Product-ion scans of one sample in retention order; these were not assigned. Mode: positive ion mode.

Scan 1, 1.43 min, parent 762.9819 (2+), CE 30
86.097 8
104.107 100
184.074 5
313.276 1
478.330 4
485.776 2
515.314 10
762.981 16
926.516 3
1421.844 3

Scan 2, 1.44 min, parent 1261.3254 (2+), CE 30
86.097 13
104.107 100
146.982 9
313.275 5
459.250 74
460.253 13
518.324 75
519.327 15
1013.658 33
1014.662 14

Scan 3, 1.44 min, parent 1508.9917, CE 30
86.097 15
104.107 100
146.982 13
313.275 8
459.250 78
510.357 5
518.323 74
599.439 2
1013.658 43
1508.998 4

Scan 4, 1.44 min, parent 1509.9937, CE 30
86.097 13
104.107 100
146.982 11
313.275 7
459.250 64
460.253 22
518.323 53
519.327 23
1013.657 18
1014.661 26

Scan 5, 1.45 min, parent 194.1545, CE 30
98.060 1
135.044 5
194.155 100

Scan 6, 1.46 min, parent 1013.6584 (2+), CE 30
86.097 11
104.107 100
146.982 11
313.275 6
459.194 2
459.250 81
510.357 2
518.323 97
599.442 2
1013.658 31

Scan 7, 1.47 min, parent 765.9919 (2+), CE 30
86.097 13
104.107 100
146.982 14
313.275 6
459.250 78
460.253 19
518.323 81
519.327 24
1013.662 8
1014.658 6

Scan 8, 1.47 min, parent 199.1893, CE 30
74.096 1
100.076 1
196.911 1
199.189 100

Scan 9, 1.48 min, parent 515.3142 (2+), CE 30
86.097 11
104.107 100
184.075 2
240.101 2
313.276 3
478.330 10
485.777 6
515.315 43
534.285 2
926.517 3

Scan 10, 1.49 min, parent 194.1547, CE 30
98.060 1
135.045 6
194.155 100

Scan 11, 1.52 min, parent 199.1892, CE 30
74.097 1
115.076 1
197.146 1
199.189 100

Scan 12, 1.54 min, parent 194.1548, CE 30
98.060 1
135.044 6
194.155 100

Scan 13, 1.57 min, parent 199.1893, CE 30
74.097 1
83.086 1
199.189 100

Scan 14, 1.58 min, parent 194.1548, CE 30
98.060 1
135.045 6
194.155 100

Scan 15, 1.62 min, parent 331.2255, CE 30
331.226 100

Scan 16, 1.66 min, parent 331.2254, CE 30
196.820 2
331.225 100

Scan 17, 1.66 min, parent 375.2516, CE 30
198.223 1
375.252 100

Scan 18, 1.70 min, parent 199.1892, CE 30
74.097 1
199.189 100

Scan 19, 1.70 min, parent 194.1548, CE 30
98.060 1
135.045 6
194.155 100

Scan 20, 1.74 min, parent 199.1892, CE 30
74.097 1
199.189 100

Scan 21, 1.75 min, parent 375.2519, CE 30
201.798 1
375.252 100

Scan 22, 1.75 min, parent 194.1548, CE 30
98.060 1
135.044 6
194.155 100

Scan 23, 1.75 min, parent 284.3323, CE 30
71.080 1
71.085 1
284.332 100

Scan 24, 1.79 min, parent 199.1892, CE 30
74.097 1
83.086 1
199.189 100

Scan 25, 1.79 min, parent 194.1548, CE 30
98.060 1
135.045 6
194.155 100

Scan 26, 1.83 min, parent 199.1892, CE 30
74.097 1
83.086 1
100.076 1
199.189 100

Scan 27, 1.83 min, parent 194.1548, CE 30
98.060 1
135.044 7
194.155 100

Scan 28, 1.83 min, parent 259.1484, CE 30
100.033 81
201.073 100
218.755 75

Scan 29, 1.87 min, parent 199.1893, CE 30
74.097 1
100.076 1
199.189 100

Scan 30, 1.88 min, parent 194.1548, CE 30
135.044 5
194.155 100

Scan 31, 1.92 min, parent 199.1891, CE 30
74.097 1
100.076 1
199.189 100

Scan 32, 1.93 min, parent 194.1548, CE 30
98.061 1
135.044 6
194.155 100

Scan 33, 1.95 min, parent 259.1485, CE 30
96.663 100
107.523 90
202.863 85

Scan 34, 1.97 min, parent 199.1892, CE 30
74.097 1
83.086 1
199.189 100

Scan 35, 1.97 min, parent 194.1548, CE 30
98.060 1
135.045 6
194.155 100

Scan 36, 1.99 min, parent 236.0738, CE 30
104.071 39
141.001 23
171.119 6
219.049 100
236.074 6

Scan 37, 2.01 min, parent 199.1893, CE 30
74.097 1
199.189 100

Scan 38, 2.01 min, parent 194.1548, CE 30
98.060 1
135.045 7
194.155 100

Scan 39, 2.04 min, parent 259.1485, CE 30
80.948 80
88.414 57
202.546 100
204.711 77
204.734 63

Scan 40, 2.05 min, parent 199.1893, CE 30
74.097 1
199.189 100

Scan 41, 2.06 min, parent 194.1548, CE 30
98.060 1
135.045 6
194.155 100

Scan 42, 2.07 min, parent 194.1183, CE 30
98.060 5
135.044 38
194.121 100

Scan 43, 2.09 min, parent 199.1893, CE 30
74.097 1
199.189 100

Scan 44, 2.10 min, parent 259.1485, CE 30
87.081 100
117.086 95
144.878 93

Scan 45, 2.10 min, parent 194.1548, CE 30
98.060 1
135.044 5
194.155 100

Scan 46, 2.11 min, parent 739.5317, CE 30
184.874 1
304.184 1
403.266 1
739.532 100

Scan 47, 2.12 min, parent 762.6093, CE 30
77.412 85
85.775 93
195.821 100

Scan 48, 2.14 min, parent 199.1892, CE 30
74.096 1
199.189 100

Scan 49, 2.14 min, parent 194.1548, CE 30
98.060 1
135.044 6
194.155 100

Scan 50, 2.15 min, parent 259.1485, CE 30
89.115 84
200.941 100
200.959 98

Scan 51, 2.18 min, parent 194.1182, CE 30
98.060 7
135.045 34
194.120 100

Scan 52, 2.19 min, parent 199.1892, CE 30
74.097 1
199.189 100

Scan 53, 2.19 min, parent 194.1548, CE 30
135.044 6
194.155 100

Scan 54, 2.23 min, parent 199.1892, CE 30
74.097 1
199.189 100

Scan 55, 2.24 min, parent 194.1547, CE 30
98.061 1
135.044 6
194.155 100

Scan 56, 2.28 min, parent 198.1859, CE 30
83.086 1
97.101 1
198.186 100

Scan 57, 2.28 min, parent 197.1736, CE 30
197.130 1
197.174 100

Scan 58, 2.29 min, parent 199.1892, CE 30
74.097 1
199.189 100

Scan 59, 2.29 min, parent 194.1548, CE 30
98.060 1
104.071 1
135.045 6
194.155 100

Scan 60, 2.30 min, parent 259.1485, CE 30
70.187 94
70.498 100
106.869 99
203.317 97
237.803 94

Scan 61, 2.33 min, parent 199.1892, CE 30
74.097 1
199.189 100

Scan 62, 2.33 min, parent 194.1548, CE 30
135.044 5
194.155 100

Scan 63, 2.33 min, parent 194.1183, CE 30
98.060 7
135.045 40
194.121 100

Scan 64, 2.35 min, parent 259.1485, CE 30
80.035 100
99.909 99
100.753 92
202.544 98

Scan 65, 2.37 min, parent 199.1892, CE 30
74.097 1
199.189 100

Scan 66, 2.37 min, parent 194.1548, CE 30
98.061 1
135.044 5
194.155 100

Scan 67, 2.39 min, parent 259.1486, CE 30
122.929 66
201.044 87
201.062 100

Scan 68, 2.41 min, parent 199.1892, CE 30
74.097 1
100.076 1
199.189 100

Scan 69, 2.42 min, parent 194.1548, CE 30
98.060 1
135.045 6
194.155 100

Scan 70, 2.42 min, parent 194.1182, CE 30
98.060 5
135.044 35
194.121 100

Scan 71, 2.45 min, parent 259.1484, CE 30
80.637 58
103.731 53
115.016 50
179.474 60
199.470 100
199.487 68

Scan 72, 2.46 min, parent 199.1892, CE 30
74.097 1
199.189 100

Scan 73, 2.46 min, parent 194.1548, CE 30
98.060 1
135.044 5
194.155 100

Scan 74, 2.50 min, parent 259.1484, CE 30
71.939 100
139.846 98
216.038 99

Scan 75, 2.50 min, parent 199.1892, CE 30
74.097 1
83.086 1
199.189 100

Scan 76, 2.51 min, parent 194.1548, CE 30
98.060 1
135.045 5
194.155 100

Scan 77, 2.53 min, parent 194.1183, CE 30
135.044 36
194.120 100

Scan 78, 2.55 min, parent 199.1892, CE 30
74.097 1
100.076 1
199.189 100

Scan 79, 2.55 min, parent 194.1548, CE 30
98.060 1
135.045 5
194.155 100

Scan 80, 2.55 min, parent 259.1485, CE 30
79.815 64
105.702 66
116.936 67
176.039 67
202.533 100
217.280 68

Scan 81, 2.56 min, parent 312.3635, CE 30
75.018 1
78.088 1
201.971 1
312.364 100

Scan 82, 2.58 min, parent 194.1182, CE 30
98.060 6
135.044 36
194.120 100

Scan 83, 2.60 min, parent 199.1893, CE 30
74.096 1
199.189 100

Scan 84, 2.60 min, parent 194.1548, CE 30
98.061 1
135.044 5
194.155 100

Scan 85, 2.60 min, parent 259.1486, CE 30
73.039 70
130.506 79
139.418 75
237.474 100

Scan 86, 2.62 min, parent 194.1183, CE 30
135.045 35
194.121 100

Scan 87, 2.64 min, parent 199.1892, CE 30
74.097 1
98.105 1
199.189 100

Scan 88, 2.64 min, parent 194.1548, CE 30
98.060 1
135.045 5
194.155 100

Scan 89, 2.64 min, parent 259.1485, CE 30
74.702 74
82.372 85
83.394 100
89.207 91
202.530 89
226.990 93

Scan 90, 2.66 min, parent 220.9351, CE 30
90.977 100
142.996 3
155.918 2

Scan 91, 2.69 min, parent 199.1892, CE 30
74.097 1
199.189 100

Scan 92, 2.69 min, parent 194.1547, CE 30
135.044 5
194.155 100

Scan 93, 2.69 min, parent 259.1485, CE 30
80.948 100
108.262 66
110.198 64
202.536 91

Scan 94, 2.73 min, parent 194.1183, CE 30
98.060 6
135.045 42
194.121 100

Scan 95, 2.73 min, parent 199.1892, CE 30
74.097 1
199.189 100

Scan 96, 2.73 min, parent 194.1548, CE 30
98.060 1
135.045 5
194.155 100

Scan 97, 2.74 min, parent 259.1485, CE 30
80.330 77
89.093 70
89.279 74
89.773 69
129.509 73
201.724 100
204.938 94
255.621 75

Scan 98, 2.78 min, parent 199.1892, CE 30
74.097 1
83.086 1
199.189 100

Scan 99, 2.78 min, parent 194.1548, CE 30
98.060 1
135.044 5
194.155 100

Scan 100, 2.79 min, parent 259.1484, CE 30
74.371 89
99.664 100
127.463 100

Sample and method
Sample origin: Homo sapiens
Acquired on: Thermo Q Exactive Plus Orbitrap
This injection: time: time point 5; material: jejunum lumen supernatant; method: CSH, positive mode; factor: Time point 5
Title: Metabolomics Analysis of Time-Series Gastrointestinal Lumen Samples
